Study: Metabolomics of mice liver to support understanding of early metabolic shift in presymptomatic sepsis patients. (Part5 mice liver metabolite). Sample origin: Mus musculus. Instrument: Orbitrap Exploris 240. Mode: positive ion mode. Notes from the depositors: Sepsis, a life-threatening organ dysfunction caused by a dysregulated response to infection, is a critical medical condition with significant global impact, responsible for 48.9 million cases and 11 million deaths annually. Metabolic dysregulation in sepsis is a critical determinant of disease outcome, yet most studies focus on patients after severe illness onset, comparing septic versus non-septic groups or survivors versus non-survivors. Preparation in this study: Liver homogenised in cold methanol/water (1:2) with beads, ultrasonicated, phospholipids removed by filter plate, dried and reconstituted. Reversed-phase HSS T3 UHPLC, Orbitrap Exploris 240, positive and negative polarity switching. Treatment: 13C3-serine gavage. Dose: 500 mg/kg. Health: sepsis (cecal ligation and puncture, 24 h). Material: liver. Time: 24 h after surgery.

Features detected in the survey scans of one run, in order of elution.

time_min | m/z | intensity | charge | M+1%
4.98 | 154.086 | 2.0e5 | - | -
5.00 | 244.129 | 4.8e5 | - | -
5.00 | 225.121 | 4.5e5 | - | -
5.00 | 291.119 | 3.4e5 | - | -
5.00 | 405.228 | 2.5e5 | - | -
5.00 | 260.160 | 2.4e5 | - | -
5.00 | 417.246 | 2.4e5 | - | -
5.01 | 222.112 | 1.0e6 | - | -
5.01 | 467.267 | 5.7e5 | 2 | 45
5.01 | 263.124 | 3.6e5 | - | -
5.01 | 375.235 | 3.0e5 | - | -
5.01 | 402.246 | 2.4e5 | - | -
5.02 | 320.170 | 1.1e6 | 1 | 14
5.02 | 340.198 | 4.2e5 | - | -
5.03 | 253.505 | 8.5e5 | 3 | 33
5.03 | 359.265 | 7.0e5 | 1 | 21
5.03 | 436.271 | 5.4e5 | 2 | 51
5.03 | 257.113 | 5.4e5 | - | -
5.03 | 398.156 | 3.3e5 | - | -
5.03 | 437.251 | 3.1e5 | - | -
5.03 | 400.261 | 2.1e5 | - | -
5.04 | 359.240 | 1.3e6 | 1 | 19
5.04 | 387.271 | 1.0e6 | - | -
5.04 | 515.192 | 7.8e5 | 1 | 28
5.04 | 446.272 | 7.6e5 | 1 | 19
5.04 | 471.220 | 6.5e5 | 1 | 27
5.04 | 276.144 | 5.1e5 | - | -
5.04 | 374.719 | 3.7e5 | 2 | 23
5.04 | 482.188 | 3.0e5 | - | -
5.04 | 347.229 | 3.0e5 | - | -
5.04 | 317.182 | 2.5e5 | - | -
5.04 | 187.108 | 2.3e5 | - | -
5.04 | 358.712 | 2.1e5 | - | -
5.05 | 575.125 | 9.7e5 | 1 | 32
5.05 | 153.066 | 6.9e5 | - | -
5.05 | 138.043 | 5.3e5 | - | -
5.05 | 129.055 | 4.5e5 | - | -
5.05 | 369.013 | 4.4e5 | - | -
5.05 | 409.219 | 4.1e5 | - | -
5.05 | 389.239 | 4.1e5 | - | -
5.05 | 140.056 | 3.9e5 | - | -
5.05 | 272.098 | 2.5e5 | - | -
5.05 | 637.093 | 2.1e5 | - | -
5.06 | 307.044 | 1.4e6 | 1 | 14
5.06 | 417.246 | 1.2e6 | 1 | 23
5.06 | 310.176 | 1.1e6 | 1 | 17
5.06 | 217.118 | 6.9e5 | - | -
5.06 | 258.145 | 4.1e5 | - | -
5.06 | 388.256 | 3.6e5 | - | -
5.06 | 599.090 | 3.4e5 | 1 | 33
5.06 | 375.235 | 3.1e5 | - | -
5.06 | 325.650 | 2.2e5 | - | -
5.06 | 458.788 | 2.2e5 | 2 | 84
5.07 | 288.144 | 9.5e5 | - | -
5.07 | 201.123 | 5.7e5 | - | -
5.07 | 316.187 | 5.1e5 | - | -
5.07 | 542.623 | 3.9e5 | 3 | 89
5.07 | 442.769 | 3.6e5 | - | -
5.07 | 502.785 | 2.9e5 | 2 | 73
5.08 | 314.091 | 1.0e6 | 2 | 36
5.08 | 223.118 | 9.6e5 | 1 | 11
5.08 | 274.176 | 8.6e5 | 1 | 13
5.08 | 345.224 | 6.4e5 | - | -
5.08 | 423.224 | 3.9e5 | - | -
5.08 | 627.175 | 3.8e5 | - | -
5.08 | 315.095 | 2.8e5 | - | -
5.08 | 199.144 | 2.0e5 | - | -
5.10 | 222.079 | 1.2e6 | - | -
5.10 | 269.113 | 6.5e5 | - | -
5.10 | 374.240 | 5.4e5 | - | -
5.10 | 359.265 | 3.2e5 | - | -
5.10 | 205.053 | 3.1e5 | - | -
5.10 | 347.192 | 2.2e5 | - | -
5.10 | 247.658 | 2.0e5 | - | -
5.11 | 284.099 | 1.4e6 | 1 | 14
5.11 | 326.182 | 1.3e6 | 1 | 13
5.11 | 152.057 | 1.3e6 | - | -
5.11 | 306.081 | 4.3e5 | - | -
5.12 | 189.123 | 1.9e6 | 1 | 9
5.12 | 331.198 | 1.5e6 | 1 | 16
5.12 | 117.959 | 8.4e5 | - | -
5.12 | 490.599 | 8.1e5 | 3 | 84
5.12 | 332.182 | 5.0e5 | - | -
5.12 | 302.135 | 4.4e5 | - | -
5.12 | 331.234 | 3.8e5 | - | -
5.12 | 284.124 | 3.7e5 | - | -
5.12 | 342.127 | 3.0e5 | - | -
5.12 | 471.220 | 2.2e5 | - | -
5.12 | 320.145 | 2.1e5 | - | -
5.12 | 353.180 | 2.0e5 | - | -
5.13 | 508.288 | 1.3e6 | 1 | 25
5.13 | 363.170 | 7.1e5 | - | -
5.13 | 401.214 | 6.4e5 | 1 | 20
5.13 | 471.592 | 5.3e5 | 3 | 63
5.13 | 225.121 | 4.1e5 | - | -
5.13 | 430.230 | 2.9e5 | - | -
5.13 | 290.171 | 2.7e5 | 1 | 20
5.13 | 144.066 | 2.6e5 | - | -
5.13 | 347.229 | 2.4e5 | - | -
5.13 | 442.278 | 2.2e5 | - | -
5.14 | 89.060 | 9.4e5 | - | -
5.14 | 332.170 | 9.2e5 | 1 | 18
5.14 | 246.145 | 8.2e5 | - | -
5.14 | 221.642 | 7.9e5 | - | -
5.14 | 280.129 | 6.0e5 | - | -
5.14 | 409.219 | 5.5e5 | 1 | 18
5.14 | 588.310 | 4.9e5 | - | -
5.14 | 320.170 | 4.8e5 | - | -
5.14 | 173.078 | 3.1e5 | - | -
5.14 | 239.103 | 2.7e5 | - | -
5.14 | 348.070 | 2.6e5 | - | -
5.14 | 286.176 | 2.5e5 | - | -
5.14 | 395.193 | 2.0e5 | - | -
5.14 | 442.581 | 2.0e5 | 3 | 69
5.15 | 346.091 | 1.1e6 | - | -
5.15 | 296.124 | 4.9e5 | 1 | 15
5.15 | 241.118 | 3.4e5 | - | -
5.15 | 519.975 | 3.1e5 | 3 | 88
5.15 | 317.218 | 2.9e5 | - | -
5.15 | 261.144 | 2.9e5 | - | -
5.15 | 361.208 | 2.7e5 | - | -
5.15 | 458.297 | 2.6e5 | - | -
5.15 | 240.134 | 2.4e5 | - | -
5.15 | 368.147 | 2.0e5 | - | -
5.16 | 381.213 | 2.9e5 | - | -
5.16 | 495.248 | 2.9e5 | 2 | 44
5.16 | 318.166 | 2.4e5 | - | -
5.18 | 292.169 | 7.6e5 | - | -
5.18 | 90.055 | 4.3e5 | - | -
5.18 | 371.685 | 4.1e5 | 2 | 44
5.18 | 293.113 | 3.4e5 | 1 | 17
5.18 | 215.660 | 2.7e5 | 2 | 21
5.18 | 114.055 | 2.5e5 | - | -
5.19 | 595.783 | 1.6e6 | 2 | 60
5.19 | 253.118 | 1.5e6 | 1 | 13
5.19 | 166.050 | 8.4e5 | - | -
5.19 | 345.213 | 6.7e5 | - | -
5.19 | 499.288 | 6.5e5 | 1 | 30
5.19 | 253.093 | 5.9e5 | - | -
5.19 | 291.049 | 5.8e5 | - | -
5.19 | 243.183 | 4.4e5 | - | -
5.19 | 430.277 | 3.2e5 | 1 | 20
5.19 | 159.028 | 3.2e5 | - | -
5.19 | 271.092 | 2.7e5 | - | -
5.19 | 485.359 | 2.4e5 | - | -
5.19 | 467.225 | 2.3e5 | - | -
5.20 | 452.617 | 5.3e5 | 3 | 68
5.20 | 387.271 | 5.1e5 | 1 | 19
5.20 | 799.395 | 4.6e5 | 1 | 45
5.20 | 99.044 | 3.8e5 | - | -
5.20 | 308.158 | 3.7e5 | - | -
5.20 | 678.422 | 2.9e5 | 2 | 75
5.20 | 375.188 | 2.6e5 | - | -
5.20 | 236.128 | 2.5e5 | 1 | 18
5.20 | 348.177 | 2.2e5 | - | -
5.20 | 411.192 | 2.0e5 | 2 | 75
5.21 | 535.218 | 1.7e6 | 1 | 22
5.21 | 388.219 | 6.8e5 | - | -
5.21 | 539.941 | 2.7e5 | 3 | 94
5.21 | 279.702 | 2.6e5 | - | -
5.22 | 208.133 | 1.0e6 | 1 | 14
5.22 | 556.309 | 9.6e5 | 1 | 31
5.22 | 392.264 | 4.6e5 | 2 | 40
5.22 | 316.187 | 4.0e5 | - | -
5.22 | 244.191 | 3.6e5 | - | -
5.22 | 351.203 | 2.4e5 | - | -
5.23 | 86.096 | 1.7e6 | - | -
5.23 | 331.234 | 5.9e5 | 1 | 13
5.23 | 644.300 | 2.9e5 | - | -
5.23 | 292.129 | 2.7e5 | - | -
5.23 | 329.182 | 2.3e5 | - | -
5.24 | 72.081 | 2.0e6 | 1 | 4
5.24 | 823.921 | 1.4e6 | 2 | 84
5.24 | 211.105 | 1.1e6 | - | -
5.24 | 510.770 | 5.9e5 | 2 | 54
5.24 | 544.320 | 5.5e5 | 1 | 27
5.24 | 230.127 | 4.1e5 | - | -
5.24 | 318.166 | 2.0e5 | - | -
5.25 | 152.057 | 1.9e6 | - | -
5.25 | 117.959 | 7.6e5 | - | -
5.25 | 268.104 | 5.6e5 | - | -
5.25 | 239.648 | 4.4e5 | - | -
5.25 | 567.590 | 3.5e5 | 3 | 77
5.25 | 290.086 | 3.2e5 | - | -
5.25 | 548.804 | 3.1e5 | 2 | 56
5.25 | 324.192 | 2.8e5 | - | -
5.25 | 556.944 | 2.5e5 | 3 | 90
5.25 | 288.144 | 2.4e5 | 1 | 14
5.25 | 272.664 | 2.0e5 | 2 | 24
5.27 | 260.160 | 9.7e5 | 1 | 13
5.27 | 283.129 | 6.1e5 | - | -
5.27 | 415.719 | 5.2e5 | - | -
5.27 | 553.298 | 4.4e5 | - | -
5.27 | 171.113 | 3.8e5 | - | -
5.27 | 241.116 | 3.7e5 | - | -
5.27 | 282.142 | 3.7e5 | - | -
5.27 | 120.066 | 3.6e5 | - | -
5.28 | 283.176 | 4.1e5 | - | -
5.28 | 462.269 | 3.6e5 | 2 | 44
5.28 | 551.312 | 3.1e5 | - | -
